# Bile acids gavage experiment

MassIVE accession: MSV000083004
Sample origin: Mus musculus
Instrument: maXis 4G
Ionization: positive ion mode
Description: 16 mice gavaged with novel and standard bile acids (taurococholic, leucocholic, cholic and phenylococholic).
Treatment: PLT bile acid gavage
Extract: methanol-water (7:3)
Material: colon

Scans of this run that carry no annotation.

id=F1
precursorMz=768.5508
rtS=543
m/z (Th);rel_int
117.094;6
124.084;6
127.150;6
133.090;11
135.107;7
145.130;7
146.984;8
147.104;7
165.093;5
184.075;100
185.070;7
186.075;5
187.153;6
201.148;7
205.146;6
209.076;9
341.298;11
342.309;6
343.202;6
361.269;5
385.237;6
407.310;8
625.530;5
626.528;6
627.500;9
627.535;21
628.539;7
766.557;12
END

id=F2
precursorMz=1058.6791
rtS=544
m/z (Th);rel_int
85.038;3
97.035;3
184.075;3
196.090;3
239.090;3
282.276;8
408.900;3
437.219;3
554.428;3
554.525;15
555.514;9
556.500;4
572.524;100
573.524;47
574.525;12
781.552;3
END

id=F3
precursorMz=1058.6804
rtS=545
m/z (Th);rel_int
283.271;2
554.512;16
555.519;4
572.521;100
573.525;29
574.527;5
734.568;2
END

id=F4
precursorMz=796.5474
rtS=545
m/z (Th);rel_int
117.073;7
123.127;7
133.087;9
146.989;8
147.101;13
164.083;7
164.989;7
175.138;7
177.113;9
184.075;100
191.127;7
204.174;7
213.108;12
235.155;10
249.164;8
326.006;8
351.231;8
417.254;8
427.228;7
435.289;7
437.196;16
462.349;12
463.360;8
519.308;7
528.307;7
652.533;11
653.520;9
796.543;77
END

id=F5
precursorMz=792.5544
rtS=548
m/z (Th);rel_int
91.060;4
93.077;3
133.091;6
135.002;6
146.987;3
147.103;13
164.010;8
177.117;4
184.073;100
185.009;3
185.076;19
187.153;3
191.130;4
195.102;4
213.109;4
295.145;4
297.124;3
321.158;3
361.296;3
428.250;3
605.540;4
649.440;4
649.516;10
650.524;5
651.530;7
747.505;3
788.624;6
790.525;8
END

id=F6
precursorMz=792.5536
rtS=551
m/z (Th);rel_int
120.969;5
124.110;4
125.090;4
133.091;7
146.986;8
164.012;13
165.102;4
184.074;100
185.075;12
189.143;7
191.127;5
199.097;6
205.145;4
325.208;4
337.266;5
341.304;7
352.290;4
354.276;4
371.165;4
433.321;5
604.539;8
605.554;9
649.519;11
650.524;6
651.517;8
652.535;7
788.624;7
789.540;6
END

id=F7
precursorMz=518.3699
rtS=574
m/z (Th);rel_int
81.081;3
123.094;3
135.007;3
147.035;3
148.123;3
193.085;3
197.085;3
211.091;3
245.152;3
305.130;29
361.192;100
362.195;19
363.156;3
417.257;27
418.259;16
473.313;11
474.318;5
END

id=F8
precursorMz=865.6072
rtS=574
m/z (Th);rel_int
86.104;5
146.985;7
184.076;9
189.151;8
205.142;10
237.113;6
309.161;5
329.154;6
350.170;5
381.188;5
387.337;8
393.191;6
393.225;8
393.297;72
394.299;11
395.171;5
395.245;9
465.246;5
473.235;7
475.374;5
475.410;8
495.245;9
495.302;100
496.305;46
497.302;7
530.162;5
661.227;5
780.590;6
END

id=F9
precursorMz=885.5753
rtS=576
m/z (Th);rel_int
104.084;5
135.003;4
147.106;4
195.097;4
283.012;9
306.990;4
319.248;4
323.140;4
351.175;5
385.280;5
395.278;4
411.195;6
413.260;11
415.179;4
469.245;4
491.276;6
495.303;100
496.309;12
497.273;5
497.322;6
543.375;5
549.427;4
627.505;4
628.530;5
753.051;4
781.544;5
813.516;6
885.584;4
END

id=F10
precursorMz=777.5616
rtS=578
m/z (Th);rel_int
89.065;7
123.123;5
133.100;7
135.121;5
143.095;5
146.984;100
153.057;8
159.135;5
164.012;10
177.118;6
178.118;6
184.076;43
189.148;7
205.140;5
321.139;5
385.268;12
386.275;7
387.274;5
391.258;5
575.503;16
595.482;5
597.403;6
597.486;50
598.480;9
635.533;5
710.951;5
721.476;42
722.474;13
END

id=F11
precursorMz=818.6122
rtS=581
m/z (Th);rel_int
177.108;4
184.076;12
185.079;3
193.088;2
226.947;2
237.108;3
265.199;2
360.319;4
481.280;100
482.286;34
483.289;4
END

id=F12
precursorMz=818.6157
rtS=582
m/z (Th);rel_int
89.065;2
133.086;5
135.007;3
146.985;4
147.105;3
164.010;3
171.100;2
177.115;3
184.074;18
185.076;7
200.092;2
202.119;2
211.061;2
237.115;3
238.228;2
279.182;3
325.123;2
360.318;3
383.215;2
481.188;2
481.279;100
482.183;3
482.284;30
483.283;8
617.236;2
674.522;3
END

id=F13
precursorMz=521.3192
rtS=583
m/z (Th);rel_int
124.939;6
135.007;8
145.106;3
156.964;3
176.992;3
184.072;3
198.072;3
203.107;3
204.038;3
219.097;3
249.138;5
277.142;6
293.097;3
299.068;3
306.151;4
307.144;4
409.207;3
481.280;100
482.289;21
487.335;3
503.219;4
519.249;3
521.321;37
END

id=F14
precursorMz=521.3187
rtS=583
m/z (Th);rel_int
121.109;5
132.993;8
135.005;8
166.100;5
181.048;5
184.077;7
193.084;6
235.134;4
262.107;7
265.093;5
307.118;5
322.862;6
333.191;5
377.233;6
454.260;5
461.269;4
479.258;6
481.281;100
482.286;26
521.324;25
END

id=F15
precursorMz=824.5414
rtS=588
m/z (Th);rel_int
133.089;9
157.124;3
181.072;4
184.075;15
189.047;3
205.086;5
227.120;4
237.107;5
257.203;4
270.971;5
281.099;3
345.192;4
365.195;5
369.177;4
387.236;4
439.191;4
468.267;4
563.345;3
645.475;4
756.558;100
757.407;3
757.565;56
758.525;4
758.570;22
758.643;5
760.582;4
778.545;4
821.494;3
END

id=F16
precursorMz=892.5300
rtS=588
m/z (Th);rel_int
101.061;5
103.076;5
129.099;7
137.055;6
143.108;5
147.103;10
191.118;5
222.078;7
268.962;8
270.974;5
291.199;6
327.212;9
393.146;6
431.243;7
503.401;6
505.232;7
580.325;6
618.435;6
619.219;6
756.500;7
756.564;100
757.561;53
758.581;14
769.466;6
797.443;5
828.572;6
890.666;7
END

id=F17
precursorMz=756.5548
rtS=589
m/z (Th);rel_int
184.074;66
185.076;3
756.555;100
END

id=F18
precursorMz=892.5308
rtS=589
m/z (Th);rel_int
100.117;3
133.090;6
161.115;3
191.124;4
236.112;3
237.096;3
323.143;4
339.172;3
439.193;4
457.310;4
459.294;3
497.289;5
505.219;9
505.248;6
541.319;4
631.471;3
638.149;4
756.555;100
757.560;40
758.545;13
889.643;4
890.610;3
END

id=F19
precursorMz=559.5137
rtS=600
m/z (Th);rel_int
53.070;5
102.097;6
135.009;4
137.100;6
138.067;6
139.076;7
140.134;4
175.037;5
179.071;11
181.077;5
187.150;5
193.095;4
240.916;5
261.151;5
301.882;4
334.275;5
425.236;5
559.514;100
END

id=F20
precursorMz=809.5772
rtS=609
m/z (Th);rel_int
115.119;5
131.095;6
146.983;19
184.073;100
185.076;8
191.066;5
191.132;6
209.078;7
210.052;5
224.112;5
226.948;6
243.181;7
270.982;8
293.154;5
335.179;6
378.865;5
399.066;4
556.521;5
585.446;4
600.496;7
622.492;9
623.503;7
624.501;9
625.506;7
740.566;6
746.474;5
749.493;6
806.565;6
END

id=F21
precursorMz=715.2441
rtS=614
m/z (Th);rel_int
97.073;11
123.046;6
132.095;6
164.923;66
181.087;14
184.083;11
196.087;6
232.908;100
252.266;13
253.267;7
264.270;86
265.271;29
282.277;9
288.186;6
291.229;6
295.082;6
300.893;9
323.187;6
369.353;6
396.200;6
445.093;6
518.494;13
519.504;6
536.508;21
537.520;7
633.517;6
645.589;6
698.558;8
END

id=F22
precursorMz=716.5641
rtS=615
m/z (Th);rel_int
135.010;4
142.942;9
164.923;27
175.038;4
177.115;4
184.079;6
209.085;4
232.908;43
237.232;4
243.018;4
252.268;23
256.264;4
264.267;100
265.272;21
266.279;6
272.263;12
282.276;8
283.279;6
293.168;5
309.127;4
420.939;4
518.490;24
519.496;4
521.510;6
536.500;9
537.504;5
699.551;7
714.454;4
END

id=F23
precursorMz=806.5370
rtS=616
m/z (Th);rel_int
86.101;7
104.112;3
133.102;3
135.002;3
146.984;30
147.114;3
164.992;3
165.101;3
184.073;61
185.074;5
191.128;4
226.958;4
279.129;3
313.273;7
347.314;3
497.278;3
599.511;3
602.502;3
621.476;31
622.485;17
622.530;4
625.517;4
738.548;100
739.548;34
740.543;13
745.488;14
746.464;7
804.539;23
END

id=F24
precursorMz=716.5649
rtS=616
m/z (Th);rel_int
137.138;4
164.921;15
177.110;3
203.079;4
226.951;3
232.905;31
238.119;3
247.248;6
252.267;36
264.266;100
265.270;19
266.273;5
273.265;3
281.091;5
282.277;10
283.284;6
300.897;4
444.328;3
451.322;4
503.322;3
506.487;6
518.497;22
519.487;12
520.503;8
536.493;10
537.488;5
575.503;3
698.559;3
END

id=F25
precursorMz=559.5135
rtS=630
m/z (Th);rel_int
97.066;5
134.997;6
158.964;23
216.940;5
218.901;6
226.954;7
235.102;5
237.114;11
259.123;5
293.186;8
359.289;7
557.366;8
557.420;6
559.505;100
END

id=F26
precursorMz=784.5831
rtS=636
m/z (Th);rel_int
123.087;2
146.985;6
164.922;6
184.075;100
185.076;8
221.117;5
223.095;3
225.113;2
226.953;5
232.904;5
279.122;2
300.893;4
323.146;2
323.191;2
363.172;2
381.184;2
427.213;2
457.324;2
469.230;2
513.241;2
582.857;2
597.495;3
723.492;3
782.487;2
782.567;3
END

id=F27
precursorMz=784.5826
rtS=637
m/z (Th);rel_int
89.088;2
125.039;3
135.044;2
147.021;4
164.969;7
184.122;100
185.127;5
227.009;2
232.965;5
237.161;2
385.298;2
423.311;2
781.760;2
END

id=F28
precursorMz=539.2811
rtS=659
m/z (Th);rel_int
94.070;6
122.065;7
123.049;16
132.992;11
135.006;21
139.018;7
157.023;6
158.961;8
166.057;6
181.089;7
183.069;6
193.088;12
200.950;14
221.117;7
244.986;6
250.256;8
256.264;6
262.253;100
263.254;40
265.108;6
265.136;9
265.271;6
274.266;7
281.289;6
282.296;7
284.290;28
291.167;6
310.168;6
END

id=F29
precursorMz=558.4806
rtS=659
m/z (Th);rel_int
158.970;8
175.035;4
181.089;7
187.008;3
210.791;4
211.089;5
213.013;4
251.127;4
287.075;3
297.159;3
321.251;5
330.897;4
355.148;4
377.337;4
471.345;3
482.251;3
558.481;100
END

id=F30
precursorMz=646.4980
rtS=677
m/z (Th);rel_int
135.006;13
138.056;4
142.938;10
155.069;6
164.922;5
179.065;6
181.084;5
195.103;5
223.093;5
226.955;5
232.906;5
331.179;5
341.159;5
352.948;6
359.287;5
365.304;4
379.197;5
421.212;6
545.323;5
545.473;5
576.497;11
577.498;8
578.428;5
578.508;100
579.507;38
580.484;7
599.500;4
END

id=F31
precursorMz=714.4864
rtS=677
m/z (Th);rel_int
132.989;5
135.006;15
144.989;6
158.963;10
164.919;8
191.066;5
237.106;8
242.993;6
251.119;5
255.066;6
269.134;5
295.143;5
303.035;6
314.994;7
320.955;6
367.165;5
373.124;6
399.064;5
576.491;27
577.279;9
578.449;5
578.505;100
579.510;34
580.516;7
601.475;7
609.396;5
611.538;5
711.303;5
END

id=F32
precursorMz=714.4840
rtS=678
m/z (Th);rel_int
121.031;5
123.049;4
139.073;4
163.000;4
193.092;4
195.065;7
209.083;4
225.103;4
226.949;6
232.912;9
241.038;5
241.093;4
279.153;4
283.140;4
297.169;4
314.942;4
329.139;5
429.278;4
438.776;4
442.249;5
576.423;4
576.498;22
577.495;15
578.441;8
578.506;100
579.516;35
580.518;8
643.571;4
END

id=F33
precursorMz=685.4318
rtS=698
m/z (Th);rel_int
90.982;6
123.046;5
135.007;11
196.107;5
206.988;6
212.095;6
235.128;15
237.106;5
239.987;6
251.126;8
253.105;7
254.119;6
267.114;13
295.144;8
305.136;10
311.130;6
323.146;9
352.220;5
421.922;6
481.263;5
483.201;5
573.414;6
585.522;5
683.513;7
685.434;100
END

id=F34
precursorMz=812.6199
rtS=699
m/z (Th);rel_int
90.978;4
132.985;4
135.005;4
146.988;9
173.018;5
179.101;5
181.054;5
181.089;4
184.079;5
238.114;5
255.157;5
291.117;4
304.933;5
340.173;4
361.084;5
373.205;4
456.233;4
514.225;4
549.320;5
607.331;5
643.544;5
812.614;100
END

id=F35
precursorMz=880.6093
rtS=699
m/z (Th);rel_int
106.953;4
135.003;6
146.984;7
217.111;5
232.111;4
233.191;11
275.275;5
285.139;5
309.127;4
380.232;5
424.190;4
445.285;4
477.302;4
503.265;4
610.890;4
695.978;4
810.619;5
812.620;100
813.629;39
814.629;22
835.623;5
END

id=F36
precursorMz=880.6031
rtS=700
m/z (Th);rel_int
176.132;5
195.069;6
197.044;5
202.132;4
226.950;5
233.192;7
234.194;8
241.128;4
270.979;4
333.206;4
441.196;4
469.207;5
488.151;4
575.004;4
580.521;4
754.745;5
812.520;4
812.616;100
813.618;63
814.621;13
END

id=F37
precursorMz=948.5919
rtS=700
m/z (Th);rel_int
211.078;6
223.099;7
240.996;5
283.168;6
324.162;6
349.191;6
355.166;7
395.173;8
474.938;9
507.324;6
812.617;100
813.616;33
814.630;11
815.637;8
879.749;7
880.762;7
881.749;6
END

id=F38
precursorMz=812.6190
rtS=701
m/z (Th);rel_int
123.044;2
164.993;1
178.095;1
179.066;1
179.105;2
183.100;1
184.072;3
185.079;1
193.114;1
195.089;1
197.062;1
204.163;1
211.098;1
270.979;2
283.148;1
295.146;1
307.146;2
311.150;1
318.072;1
325.158;1
341.027;1
395.172;1
497.820;1
627.522;2
651.525;1
751.517;1
810.441;1
812.614;100
END

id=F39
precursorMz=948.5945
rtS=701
m/z (Th);rel_int
197.081;5
271.006;4
281.188;4
287.123;5
323.140;4
325.065;5
411.191;8
422.931;5
474.941;5
481.232;5
541.416;4
812.612;100
813.489;6
813.626;58
814.625;19
879.740;9
880.727;6
END

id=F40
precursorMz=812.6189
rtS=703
m/z (Th);rel_int
123.039;1
137.060;1
158.970;1
161.096;1
162.053;1
164.009;1
175.035;1
184.079;1
223.096;1
225.103;1
226.952;1
233.168;1
237.107;1
253.099;1
265.135;1
266.108;1
270.981;1
275.083;1
338.918;1
341.001;1
361.263;1
381.189;1
397.171;1
411.186;1
422.277;1
437.228;1
771.497;1
812.616;100
END

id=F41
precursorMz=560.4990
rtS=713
m/z (Th);rel_int
107.096;95
135.006;88
139.089;80
159.124;95
174.059;83
209.078;94
218.135;83
219.111;83
223.110;69
235.156;79
241.112;100
269.104;83
290.108;74
425.240;79
469.332;77
473.347;71
477.366;91
END

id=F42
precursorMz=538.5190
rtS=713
m/z (Th);rel_int
81.080;4
82.074;7
177.096;6
195.105;5
211.102;5
236.110;4
237.121;6
252.280;22
253.281;4
255.134;4
256.281;5
264.250;4
264.283;100
265.286;21
266.273;4
266.299;6
282.292;28
283.286;5
291.176;4
291.212;4
293.146;5
293.181;4
311.310;5
325.191;5
327.196;4
336.240;4
347.196;4
478.248;5
END

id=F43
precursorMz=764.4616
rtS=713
m/z (Th);rel_int
90.986;13
123.051;5
133.993;5
158.975;88
175.049;6
179.079;5
226.963;100
227.105;5
231.077;5
237.131;6
257.145;5
305.153;5
379.183;7
391.244;5
447.255;4
483.330;5
560.542;9
END

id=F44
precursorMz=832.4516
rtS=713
m/z (Th);rel_int
90.988;6
103.025;4
158.979;15
160.045;4
165.108;3
184.091;5
195.105;5
226.966;100
227.137;4
227.960;4
227.976;4
233.187;3
237.126;6
265.129;5
292.234;3
293.133;4
294.965;6
295.168;13
297.094;3
339.180;4
381.157;3
393.928;3
517.431;3
560.526;13
561.520;7
647.548;5
771.536;4
830.680;5
END

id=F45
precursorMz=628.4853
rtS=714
m/z (Th);rel_int
560.440;3
560.542;100
561.549;45
562.548;11
END

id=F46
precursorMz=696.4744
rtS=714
m/z (Th);rel_int
123.056;2
137.045;2
162.060;2
181.098;3
191.126;2
204.126;2
395.228;2
560.540;100
561.543;41
562.546;10
END

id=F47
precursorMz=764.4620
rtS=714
m/z (Th);rel_int
81.082;3
90.988;28
101.089;4
104.117;4
120.971;3
158.976;100
179.089;4
179.115;4
181.089;3
184.087;3
193.097;4
209.094;5
226.967;52
227.969;5
238.129;4
290.061;3
295.128;3
295.170;6
341.203;3
345.305;3
379.195;3
423.229;4
476.247;3
507.349;3
551.292;4
560.555;8
561.544;6
701.255;3
END

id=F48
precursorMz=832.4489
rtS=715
m/z (Th);rel_int
90.992;6
118.983;2
123.053;2
158.980;26
172.140;2
177.061;2
199.108;2
226.969;100
237.136;3
293.170;5
294.939;2
294.962;6
295.170;11
297.093;2
297.147;3
309.189;2
375.333;2
401.245;3
411.292;2
427.301;3
475.373;3
525.318;2
526.420;2
560.539;9
753.699;2
771.571;3
829.755;3
830.638;3
END

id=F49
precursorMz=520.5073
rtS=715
m/z (Th);rel_int
97.057;4
109.115;6
119.098;3
180.013;4
188.094;3
193.093;5
195.130;3
207.142;3
218.138;3
221.136;3
235.078;3
237.121;4
251.150;3
252.278;7
264.289;100
265.290;14
282.297;9
298.371;5
349.289;3
406.348;3
459.342;3
481.312;6
517.379;4
END

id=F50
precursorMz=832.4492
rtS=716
m/z (Th);rel_int
137.076;3
138.083;3
146.996;3
158.981;26
159.976;2
160.052;3
161.039;3
211.115;3
219.123;3
221.139;3
222.170;3
226.971;100
228.973;4
234.147;3
237.130;6
291.147;4
293.157;5
293.195;4
294.978;4
295.139;11
295.186;10
297.160;3
338.211;3
379.250;3
556.357;3
560.550;11
561.557;5
717.680;3
END

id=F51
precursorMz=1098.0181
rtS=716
m/z (Th);rel_int
226.973;3
433.326;2
560.547;100
561.549;35
562.555;10
END
